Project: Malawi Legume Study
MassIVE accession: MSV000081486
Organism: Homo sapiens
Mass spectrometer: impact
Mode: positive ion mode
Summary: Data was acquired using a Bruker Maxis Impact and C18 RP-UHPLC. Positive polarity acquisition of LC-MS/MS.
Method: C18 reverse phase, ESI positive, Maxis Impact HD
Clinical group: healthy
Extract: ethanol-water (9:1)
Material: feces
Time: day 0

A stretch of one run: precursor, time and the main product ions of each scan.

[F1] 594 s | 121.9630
strong: m/z 121.965
medium: m/z 82.065, 103.956

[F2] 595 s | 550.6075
strong: m/z 216.921, 226.953, 298.351
medium: m/z 147.001, 158.947, 218.920, 242.286, 268.306, 297.894, 345.239, 383.007, 425.211, 465.962, 480.959, 481.213, 483.174, 485.367, 488.945, 513.216, 521.058, 548.610, 548.652

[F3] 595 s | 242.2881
strong: m/z 242.284
medium: m/z 85.103, 101.025, 159.091
weak: m/z 90.977, 158.963, 175.032, 188.113, 199.073

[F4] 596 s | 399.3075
strong: m/z 397.290, 399.310
medium: m/z 80.947, 82.947, 90.980, 115.963, 147.018, 161.021, 190.901, 206.996, 217.092, 233.966, 263.959, 266.070, 271.126, 303.937, 337.098, 339.844, 375.010, 376.972, 397.239, 397.326

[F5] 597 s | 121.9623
strong: m/z 103.953

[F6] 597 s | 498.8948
strong: m/z 90.978, 158.965, 226.952
medium: m/z 159.964, 182.899, 226.922, 227.960, 231.092, 270.096, 270.952, 294.930, 295.904, 362.876, 362.923, 365.023, 432.930, 434.256, 440.954, 454.990, 496.331, 496.836, 497.380

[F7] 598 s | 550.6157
strong: m/z 298.343
medium: m/z 90.974, 107.955, 158.966, 181.125, 216.920, 226.955, 243.938, 244.996, 258.168, 278.977, 295.055, 309.079, 345.237, 346.873, 381.151, 383.014, 413.231, 481.112, 489.420, 547.396, 548.438

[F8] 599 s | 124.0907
strong: m/z 124.087
weak: m/z 82.938, 83.063, 100.950, 107.058

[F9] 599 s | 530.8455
strong: m/z 158.964, 226.953
medium: m/z 83.088, 90.974, 200.962, 226.913, 294.936
weak: m/z 142.035, 160.967, 203.065, 216.000, 256.007, 296.985, 318.802, 484.940

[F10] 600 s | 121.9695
strong: m/z 121.966
medium: m/z 121.850, 121.917, 122.074, 122.097

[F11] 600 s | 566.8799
strong: m/z 158.965, 226.950, 362.924, 430.910
medium: m/z 82.947, 90.976, 145.104, 159.967, 228.957, 233.021, 253.934, 284.298, 294.944, 296.995, 297.088, 297.898, 299.302, 355.384, 509.402, 547.001, 564.531, 564.632

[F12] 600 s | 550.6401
strong: m/z 298.344
medium: m/z 80.949, 107.957, 184.884, 196.977, 216.926, 226.953, 243.941, 271.081, 276.945, 309.324, 345.244, 346.246, 421.178, 434.010, 459.371, 475.356, 481.214, 538.577, 548.244, 548.401, 548.579

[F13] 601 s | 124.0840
strong: m/z 124.088
weak: m/z 83.064, 84.064, 107.060

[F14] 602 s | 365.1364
strong: m/z 158.964, 226.954, 365.137
medium: m/z 90.979, 184.893, 227.962, 318.150
weak: m/z 158.912, 159.963, 181.084, 191.055, 226.927, 230.079, 230.992, 233.059, 253.883, 254.986, 291.198, 305.172, 325.213, 363.197, 363.300

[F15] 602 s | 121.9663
strong: m/z 121.966
medium: m/z 120.988, 121.936, 122.094

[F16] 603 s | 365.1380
strong: m/z 90.978, 158.964, 226.950, 365.135
medium: m/z 342.928
weak: m/z 170.014, 176.972, 184.884, 228.967, 231.981, 232.170, 247.074, 298.966, 299.125, 301.008, 363.247, 363.292

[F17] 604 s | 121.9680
strong: m/z 121.967
medium: m/z 121.937, 122.072, 122.096
weak: m/z 120.965

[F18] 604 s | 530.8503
strong: m/z 226.952
medium: m/z 89.050, 90.977, 120.984, 135.008, 158.963, 227.957, 259.004, 362.923
weak: m/z 186.898, 213.981, 258.069, 325.124, 326.936, 338.076, 339.178, 362.989, 383.045, 528.433

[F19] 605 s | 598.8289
strong: m/z 90.977, 158.966, 226.952, 362.933
medium: m/z 226.070, 245.213, 266.292, 294.947, 327.994, 337.106, 351.002, 365.272, 366.065, 392.894, 430.916, 462.897, 463.035, 464.996, 495.036, 505.907, 556.919, 596.598

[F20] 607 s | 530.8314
strong: m/z 158.962, 226.949
medium: m/z 90.979, 209.034, 228.955, 260.932, 294.943
weak: m/z 82.949, 120.002, 120.989, 139.079, 157.115, 185.891, 226.905, 248.978, 348.913, 369.156, 390.968, 423.254, 466.983, 530.828

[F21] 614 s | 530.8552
strong: m/z 158.964, 226.950
medium: m/z 90.975, 120.986, 222.959, 294.942, 502.263
weak: m/z 132.000, 158.991, 256.972, 306.819, 325.207, 326.936, 362.919, 392.999

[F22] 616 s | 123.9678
strong: m/z 79.055, 81.980, 83.059, 83.092, 84.071, 88.111

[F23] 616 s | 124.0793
strong: m/z 83.061, 107.056, 116.972

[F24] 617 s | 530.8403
strong: m/z 158.964, 226.952
medium: m/z 90.976, 95.085, 106.965, 120.991, 135.003, 190.970, 294.934, 297.047, 337.104, 368.955
weak: m/z 167.093, 191.027, 256.966, 269.069, 312.982, 394.937, 436.997, 461.991, 466.510

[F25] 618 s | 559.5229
strong: m/z 559.515
medium: m/z 90.978, 158.964, 226.953, 420.880, 521.306
weak: m/z 157.028, 162.051, 188.957, 217.932, 289.151, 298.972, 326.973, 343.989, 352.805, 352.896, 355.003, 362.896, 362.926, 379.858, 404.803, 518.963

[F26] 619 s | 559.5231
strong: m/z 559.517
medium: m/z 158.964, 226.953
weak: m/z 174.943, 216.915, 217.080, 284.109, 294.934, 326.861, 352.892, 353.735, 354.979, 355.060, 428.209, 430.844, 454.965, 536.926, 543.031, 557.000, 557.291, 557.385, 557.487

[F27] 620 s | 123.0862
strong: m/z 83.061, 107.065

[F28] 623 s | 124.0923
strong: m/z 84.056, 94.063, 107.060

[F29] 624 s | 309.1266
strong: m/z 309.129
medium: m/z 121.059, 159.968, 172.006, 172.979, 175.007, 175.038, 179.107, 238.986, 307.134, 307.229
weak: m/z 90.978, 150.062, 158.964, 163.069, 225.134, 270.949

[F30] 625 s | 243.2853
strong: m/z 85.102, 107.966, 243.286
medium: m/z 90.974, 116.947, 121.080, 148.012, 151.978, 153.091, 162.101, 174.936, 183.004, 197.153, 198.218, 220.999
